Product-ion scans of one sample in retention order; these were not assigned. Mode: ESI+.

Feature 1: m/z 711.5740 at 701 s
++++ (> 50 %): 641.513; 711.575
+++ (20–50 %): 510.570; 642.521; 645.541
++ (5–20 %): 107.067; 111.079; 140.138; 166.091; 193.016; 206.891; 213.969; 232.928; 255.242; 258.229; 281.242; 288.006; 301.129; 309.279; 320.264; 325.214; 326.333; 362.926; 371.255; 401.327; 447.047; 482.525; 502.858; 504.517; 511.564; 643.510; 655.548; 670.689; 673.616; 708.734; 709.403

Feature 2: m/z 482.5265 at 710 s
++++ (> 50 %): 482.528
+++ (20–50 %): 254.283; 464.519
++ (5–20 %): 105.073; 149.060; 179.141; 212.236; 221.022; 226.252; 227.262; 230.244; 240.268; 258.273; 282.313; 286.304; 296.332; 352.384; 389.982; 445.174; 465.521; 466.068; 480.511
+ (≤ 5 %): 95.083; 166.090; 173.131; 177.090; 177.156; 182.189; 255.284; 257.063; 259.283; 268.300; 299.107; 319.108; 394.432; 407.205

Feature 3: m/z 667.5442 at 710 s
++++ (> 50 %): 667.543
++ (5–20 %): 136.020; 137.103; 140.150; 144.074; 156.138; 167.042; 169.192; 217.118; 228.207; 239.050; 255.228; 257.239; 264.269; 278.229; 283.258; 283.305; 286.180; 297.278; 311.306; 313.283; 357.052; 365.341; 369.329; 371.307; 373.186; 396.340; 411.306; 412.377; 557.467; 581.338; 594.340; 652.638; 664.616; 665.532; 665.658

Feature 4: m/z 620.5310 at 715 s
++++ (> 50 %): 618.597
+++ (20–50 %): 255.234; 264.267; 280.264; 341.303; 510.559
++ (5–20 %): 107.084; 133.091; 137.139; 143.105; 213.012; 240.094; 252.266; 256.237; 282.284; 282.321; 283.277; 286.299; 291.232; 296.331; 309.333; 313.286; 328.363; 335.253; 339.279; 362.197; 365.377; 464.532; 465.510; 477.991; 483.530; 508.537; 511.576; 548.613; 566.712; 620.530

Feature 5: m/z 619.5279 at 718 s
++++ (> 50 %): 255.233
+++ (20–50 %): 256.238; 283.263; 619.528
++ (5–20 %): 87.029; 100.121; 109.105; 133.090; 134.998; 158.966; 166.097; 167.792; 193.191; 197.226; 221.008; 226.952; 257.244; 264.268; 280.257; 282.280; 291.224; 291.282; 296.340; 297.335; 309.134; 313.279; 333.189; 372.245; 376.321; 380.342; 414.294; 453.486; 477.986; 534.583; 540.001; 616.571

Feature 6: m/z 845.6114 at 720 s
++++ (> 50 %): 845.609
+++ (20–50 %): 279.086; 297.099
++ (5–20 %): 149.029; 158.971; 169.086; 184.092; 187.808; 191.129; 199.005; 205.102; 216.923; 226.949; 235.096; 241.077; 260.133; 260.175; 284.157; 298.100; 299.139; 329.310; 334.248; 343.071; 392.233; 409.231; 489.127; 522.599; 552.618; 557.479; 577.407; 648.544; 704.626; 751.806; 782.559; 842.650; 843.643

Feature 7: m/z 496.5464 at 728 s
++++ (> 50 %): 494.567; 496.548
++ (5–20 %): 112.090; 120.994; 173.112; 212.206; 213.016; 221.115; 233.965; 254.286; 258.281; 268.306; 272.296; 282.321; 359.210; 371.237; 409.465; 425.970; 453.346; 454.502; 455.502; 479.539
+ (≤ 5 %): 177.017; 230.140; 242.280; 244.264; 249.254; 255.291; 270.309; 286.330; 298.951; 410.395; 429.222; 445.386; 462.217; 464.507

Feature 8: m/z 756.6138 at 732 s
++++ (> 50 %): 184.075
+++ (20–50 %): 688.623
++ (5–20 %): 132.988; 135.142; 185.084; 191.147; 193.004; 206.047; 222.142; 245.114; 260.161; 260.953; 285.195; 377.001; 384.420; 415.188; 429.329; 436.314; 454.495; 464.392; 469.336; 497.358; 497.416; 510.544; 543.570; 545.230; 589.521; 686.033; 688.983; 689.489; 689.627; 697.474; 751.958; 753.681; 753.804; 754.784

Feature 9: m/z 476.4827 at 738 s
++++ (> 50 %): 476.487
++ (5–20 %): 93.075; 124.087; 126.081; 135.003; 161.035; 176.124; 198.997; 203.180; 207.180; 216.923; 228.229; 256.275; 266.271; 273.060; 277.268; 279.968; 284.302; 339.169; 343.186; 343.227; 345.200; 361.206; 361.270; 362.170; 363.249; 407.745; 418.268; 429.350; 430.375; 431.361; 433.196; 460.301; 471.464; 474.408; 474.490

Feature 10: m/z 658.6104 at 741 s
++++ (> 50 %): 658.616
+++ (20–50 %): 121.107; 124.087; 126.097; 205.117; 239.112; 311.223
++ (5–20 %): 123.119; 227.140; 247.205; 254.842; 258.923; 262.141; 268.298; 273.040; 275.142; 286.305; 296.327; 318.251; 348.141; 357.201; 358.238; 369.236; 379.214; 389.294; 395.337; 468.472; 522.598; 589.554; 606.554; 616.947; 619.571; 655.666; 656.425; 656.614; 656.700

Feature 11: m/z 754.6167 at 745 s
++++ (> 50 %): 253.069
+++ (20–50 %): 254.071; 271.082
++ (5–20 %): 67.990; 145.121; 163.082; 166.096; 177.170; 181.048; 191.070; 209.078; 210.074; 214.120; 215.137; 234.748; 235.058; 237.072; 239.234; 246.146; 249.136; 255.078; 260.159; 260.183; 272.087; 284.163; 335.327; 358.305; 365.192; 438.268; 490.872; 551.497; 552.508; 688.617; 689.623; 752.621; 752.800

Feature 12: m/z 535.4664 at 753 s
++++ (> 50 %): 233.166; 263.057; 268.298; 282.314; 478.533; 520.589; 532.546; 535.467
+++ (20–50 %): 97.072; 124.084; 125.100; 162.990; 165.156; 167.114; 169.160; 209.097; 264.260; 266.291; 281.267; 283.279; 284.292; 286.344; 287.310; 291.014; 299.292; 306.306; 315.295; 325.280; 326.252; 393.234; 399.928; 475.378; 518.567; 533.317; 533.353; 533.603

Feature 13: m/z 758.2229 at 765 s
++++ (> 50 %): 184.074; 299.060; 359.030
+++ (20–50 %): 146.980; 149.045; 167.059; 281.051; 301.067; 356.082; 755.663
++ (5–20 %): 84.920; 97.085; 137.073; 225.042; 226.054; 235.920; 249.149; 266.987; 288.199; 295.098; 301.042; 302.708; 342.015; 355.894; 358.095; 360.033; 365.190; 383.067; 398.774; 417.279; 429.088; 496.353; 515.465; 567.434; 583.498; 756.418

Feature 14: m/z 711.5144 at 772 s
++++ (> 50 %): 643.526; 644.533
++ (5–20 %): 114.091; 162.101; 165.104; 200.092; 202.085; 203.129; 216.928; 233.159; 263.228; 264.974; 274.177; 305.130; 305.240; 327.228; 349.165; 361.266; 395.392; 434.355; 443.261; 443.382; 578.349; 591.492; 594.231; 638.781; 643.820; 644.420; 645.535; 645.688; 661.829; 668.643; 708.499; 708.642; 709.641; 711.512

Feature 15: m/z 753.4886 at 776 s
++++ (> 50 %): 617.514
+++ (20–50 %): 618.520; 619.515
++ (5–20 %): 109.078; 120.994; 132.100; 145.026; 158.972; 159.865; 163.001; 182.097; 191.072; 201.995; 243.118; 243.146; 245.147; 246.145; 250.174; 260.163; 260.205; 263.243; 337.185; 339.283; 339.346; 375.235; 390.276; 460.548; 478.330; 505.494; 508.250; 520.404; 530.537; 570.144; 573.498; 622.352; 751.804

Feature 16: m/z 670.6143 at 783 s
++++ (> 50 %): 165.116; 166.100; 670.612
++ (5–20 %): 107.053; 117.088; 124.085; 127.153; 136.093; 148.086; 160.090; 161.089; 162.069; 163.095; 164.079; 167.054; 167.080; 180.032; 196.864; 200.858; 207.134; 218.921; 221.121; 260.170; 262.957; 265.247; 273.182; 274.043; 298.275; 300.297; 318.313; 342.068; 347.172; 404.957; 552.335; 591.988; 644.539

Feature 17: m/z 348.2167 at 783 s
++++ (> 50 %): 148.090; 230.141
+++ (20–50 %): 231.146; 248.155
++ (5–20 %): 107.072; 124.084; 125.081; 150.063; 155.029; 162.145; 162.989; 165.113; 167.126; 174.065; 174.998; 176.030; 189.108; 191.103; 202.105; 206.095; 206.146; 207.120; 214.055; 225.120; 227.132; 232.141; 233.108; 279.141; 282.168; 288.203; 290.157; 302.170; 303.135; 307.177; 309.187; 328.126

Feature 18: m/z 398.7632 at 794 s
++++ (> 50 %): 331.216; 337.207; 339.218; 378.784
+++ (20–50 %): 111.119; 125.005; 133.975; 182.050; 184.079; 198.969; 210.971; 240.235; 258.168; 258.312; 266.954; 298.098; 313.203; 320.192; 325.214; 332.222; 336.191; 338.208; 340.227; 343.214; 344.261; 348.820; 355.221; 357.236; 359.243; 369.262; 371.753; 374.802; 378.268; 378.757; 379.771; 387.260

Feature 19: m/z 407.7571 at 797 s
++++ (> 50 %): 335.167; 355.191
+++ (20–50 %): 109.104; 109.125; 141.166; 147.101; 163.019; 164.017; 165.001; 177.165; 181.026; 184.073; 197.086; 213.954; 215.969; 240.044; 241.018; 274.010; 277.071; 286.153; 301.913; 327.168; 337.185; 347.193; 349.202; 349.837; 377.184; 379.422; 405.191
++ (5–20 %): 124.122; 186.076; 222.019; 264.264; 267.988; 319.161; 358.068

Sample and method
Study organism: Pseudomonas aeruginosa group
Acquired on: maXis
Sample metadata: setting: pH 6.5; material: sputum culture in artificial CF medium; health: cystic fibrosis
Dataset: WinCF pH Experiments
